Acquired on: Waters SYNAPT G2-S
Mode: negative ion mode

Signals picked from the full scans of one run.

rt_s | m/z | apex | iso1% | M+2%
460 | 255.102 | 3.8e2 | - | -
461 | 333.008 | 1.2e3 | - | -
461 | 403.048 | 7.4e2 | - | -
461 | 303.128 | 6.7e2 | - | -
463 | 535.256 | 2.1e3 | - | -
463 | 174.956 | 1.0e3 | - | -
463 | 213.976 | 2.5e2 | - | -
463 | 353.072 | 2.4e2 | - | -
464 | 271.060 | 4.2e2 | - | -
464 | 223.171 | 4.1e2 | - | -
464 | 794.408 | 3.6e2 | - | -
464 | 313.062 | 3.4e2 | - | -
464 | 499.719 | 2.8e2 | - | -
465 | 351.020 | 6.1e2 | - | -
465 | 953.439 | 4.4e2 | - | -
465 | 301.159 | 2.6e2 | - | -
466 | 271.192 | 1.1e3 | - | -
466 | 351.017 | 8.4e2 | - | -
466 | 305.142 | 7.5e2 | 27 | -
466 | 153.019 | 4.7e2 | - | -
466 | 360.148 | 2.6e2 | - | -
466 | 186.113 | 2.5e2 | - | -
466 | 238.051 | 2.5e2 | - | -
467 | 361.079 | 3.0e3 | 20 | -
467 | 342.229 | 2.2e3 | - | -
467 | 237.114 | 1.4e3 | 16 | -
467 | 194.082 | 1.3e3 | - | -
467 | 259.065 | 1.2e3 | - | -
467 | 810.410 | 9.9e2 | - | -
467 | 367.213 | 9.8e2 | - | -
467 | 350.034 | 9.0e2 | - | -
467 | 279.124 | 7.2e2 | - | -
467 | 365.198 | 7.0e2 | - | -
467 | 293.177 | 6.6e2 | - | -
467 | 325.202 | 5.5e2 | - | -
467 | 377.197 | 5.0e2 | - | -
467 | 291.036 | 4.2e2 | - | -
467 | 355.122 | 3.7e2 | - | -
467 | 313.239 | 3.6e2 | - | -
467 | 417.193 | 3.2e2 | - | -
467 | 265.109 | 2.6e2 | - | -
467 | 235.134 | 2.5e2 | - | -
467 | 293.143 | 2.5e2 | - | -
468 | 333.171 | 1.3e3 | 21 | -
468 | 363.182 | 1.1e3 | - | -
468 | 477.171 | 8.7e2 | - | -
468 | 253.051 | 5.4e2 | - | -
468 | 375.181 | 3.2e2 | - | -
469 | 199.997 | 2.8e3 | 25 | -
469 | 200.995 | 4.1e2 | - | -
469 | 547.018 | 2.9e2 | - | -
469 | 438.956 | 2.4e2 | - | -
470 | 351.182 | 1.4e3 | 30 | -
470 | 311.223 | 3.4e2 | - | -
470 | 279.197 | 2.9e2 | - | -
470 | 492.227 | 2.5e2 | - | -
471 | 328.159 | 1.4e3 | - | -
471 | 275.060 | 1.2e3 | - | -
471 | 209.085 | 1.2e3 | 17 | -
471 | 777.370 | 8.1e2 | - | -
471 | 207.993 | 5.8e2 | - | -
472 | 146.960 | 2.6e2 | - | -
474 | 702.281 | 1.5e3 | 22 | 16
474 | 810.399 | 4.7e2 | - | -
474 | 317.106 | 2.9e2 | - | -
475 | 259.995 | 3.7e2 | - | -
475 | 320.038 | 3.6e2 | - | -
476 | 394.170 | 2.9e2 | - | -
476 | 185.118 | 2.8e2 | - | -
476 | 419.175 | 2.7e2 | - | -
476 | 547.240 | 2.4e2 | - | -
477 | 335.186 | 1.5e3 | 16 | -
477 | 300.126 | 8.2e2 | - | -
477 | 304.159 | 4.0e2 | - | -
477 | 173.997 | 2.7e2 | - | -
478 | 391.226 | 3.7e2 | - | -
478 | 207.994 | 3.4e2 | - | -
479 | 181.087 | 2.9e2 | - | -
480 | 711.297 | 1.2e3 | 39 | 21
480 | 387.093 | 7.8e2 | 34 | -
480 | 390.143 | 5.2e2 | 21 | -
480 | 213.976 | 2.5e2 | - | -
480 | 350.007 | 2.5e2 | - | -
481 | 412.142 | 4.1e3 | 19 | -
481 | 689.316 | 1.2e3 | 32 | -
481 | 387.096 | 1.1e3 | - | -
481 | 464.104 | 9.2e2 | - | -
481 | 344.771 | 3.0e2 | - | -
482 | 428.114 | 4.5e2 | - | -
482 | 269.047 | 4.2e2 | - | -
482 | 402.114 | 3.8e2 | - | -
482 | 480.131 | 3.3e2 | - | -
482 | 344.832 | 2.7e2 | - | -
482 | 314.053 | 2.6e2 | - | -
483 | 315.255 | 1.4e3 | - | -
483 | 351.182 | 8.8e2 | 29 | -
483 | 444.079 | 7.1e2 | 48 | 55
483 | 313.241 | 6.2e2 | - | -
483 | 474.113 | 5.5e2 | - | -
483 | 593.273 | 2.8e2 | - | -
483 | 344.842 | 2.7e2 | - | -
485 | 442.123 | 4.6e2 | - | -
486 | 307.155 | 1.0e3 | 18 | -
486 | 343.250 | 3.6e2 | - | -
486 | 344.800 | 3.0e2 | - | -
487 | 953.445 | 3.1e2 | - | -
488 | 311.221 | 5.3e2 | - | -
489 | 187.098 | 2.7e2 | - | -
490 | 315.254 | 2.1e3 | - | -
491 | 178.051 | 4.9e2 | - | -
491 | 184.098 | 3.0e2 | - | -
492 | 271.064 | 1.3e3 | - | -
492 | 200.995 | 4.2e2 | - | -
492 | 172.098 | 3.2e2 | - | -
492 | 160.018 | 2.9e2 | - | -
494 | 470.352 | 6.2e2 | - | -
494 | 391.178 | 2.8e2 | - | -
496 | 271.227 | 3.8e2 | - | -
496 | 325.185 | 3.0e2 | - | -
497 | 447.136 | 7.2e2 | 17 | -
497 | 778.373 | 6.7e2 | - | -
498 | 355.163 | 3.4e2 | - | -
499 | 251.129 | 1.3e3 | - | -
499 | 401.212 | 6.1e2 | - | -
499 | 363.020 | 2.8e2 | - | -
500 | 564.333 | 2.2e3 | - | -
501 | 388.155 | 5.3e2 | - | -
501 | 271.229 | 4.2e2 | - | -
503 | 295.228 | 1.1e3 | 14 | -
503 | 485.224 | 9.5e2 | - | -
504 | 485.221 | 9.8e2 | - | -
504 | 315.255 | 2.9e2 | - | -
504 | 457.094 | 2.8e2 | - | -
504 | 702.281 | 2.5e2 | - | -
505 | 422.328 | 1.9e3 | - | -
505 | 355.157 | 3.2e2 | - | -
505 | 419.176 | 3.1e2 | - | -
505 | 314.271 | 2.6e2 | - | -
507 | 221.155 | 1.8e3 | - | -
507 | 810.403 | 4.2e2 | - | -
507 | 530.073 | 3.2e2 | - | -
507 | 265.145 | 2.6e2 | - | -
507 | 311.168 | 2.6e2 | - | -
508 | 777.373 | 1.7e3 | - | -
508 | 363.181 | 1.3e3 | 16 | -
508 | 367.214 | 4.0e2 | - | -
508 | 520.268 | 3.5e2 | - | -
509 | 456.090 | 5.9e2 | 41 | -
509 | 374.169 | 5.7e2 | - | -
510 | 541.034 | 3.2e2 | - | -
510 | 499.224 | 2.8e2 | - | -
510 | 311.221 | 2.4e2 | - | -
511 | 595.291 | 1.0e3 | - | -
511 | 293.213 | 4.3e2 | - | -
511 | 431.222 | 3.2e2 | - | -
511 | 263.128 | 3.0e2 | - | -
512 | 263.131 | 4.1e2 | - | -
512 | 309.173 | 3.7e2 | - | -
512 | 799.355 | 3.4e2 | - | -
512 | 417.239 | 2.6e2 | - | -
512 | 269.048 | 2.5e2 | - | -
513 | 313.239 | 2.0e3 | - | -
513 | 438.958 | 3.2e2 | - | -
514 | 297.244 | 1.0e3 | - | -
514 | 269.213 | 3.6e2 | - | -
515 | 373.167 | 1.8e3 | - | -
515 | 371.245 | 1.6e3 | 30 | -
515 | 452.280 | 1.2e3 | - | -
515 | 343.249 | 4.5e2 | - | -
515 | 391.227 | 3.6e2 | - | -
515 | 375.163 | 3.5e2 | - | -
515 | 471.170 | 2.8e2 | - | -
516 | 371.129 | 1.1e3 | - | -
519 | 293.180 | 4.8e2 | - | -
519 | 293.213 | 4.6e2 | - | -
520 | 791.389 | 1.2e3 | - | -
520 | 423.172 | 3.9e2 | - | -
520 | 355.251 | 3.9e2 | - | -
520 | 225.062 | 2.8e2 | - | -
521 | 778.376 | 6.5e2 | - | -
522 | 330.175 | 1.3e3 | - | -
522 | 325.185 | 3.2e2 | - | -
523 | 792.393 | 5.4e2 | - | -
524 | 813.370 | 2.7e2 | - | -
525 | 793.404 | 3.8e3 | 50 | -
525 | 831.365 | 3.0e2 | - | -
526 | 250.145 | 2.5e3 | - | -
526 | 450.360 | 9.5e2 | - | -
526 | 271.228 | 4.8e2 | - | -
526 | 331.179 | 3.6e2 | - | -
527 | 295.228 | 9.7e2 | 29 | -
527 | 251.131 | 2.5e2 | - | -
529 | 360.132 | 4.1e2 | - | -
529 | 313.111 | 3.5e2 | - | -
529 | 327.253 | 2.9e2 | - | -
529 | 264.158 | 2.8e2 | - | -
529 | 499.217 | 2.5e2 | - | -
531 | 345.172 | 4.4e3 | 16 | 3
531 | 361.134 | 5.0e2 | - | -
531 | 171.947 | 4.5e2 | - | -
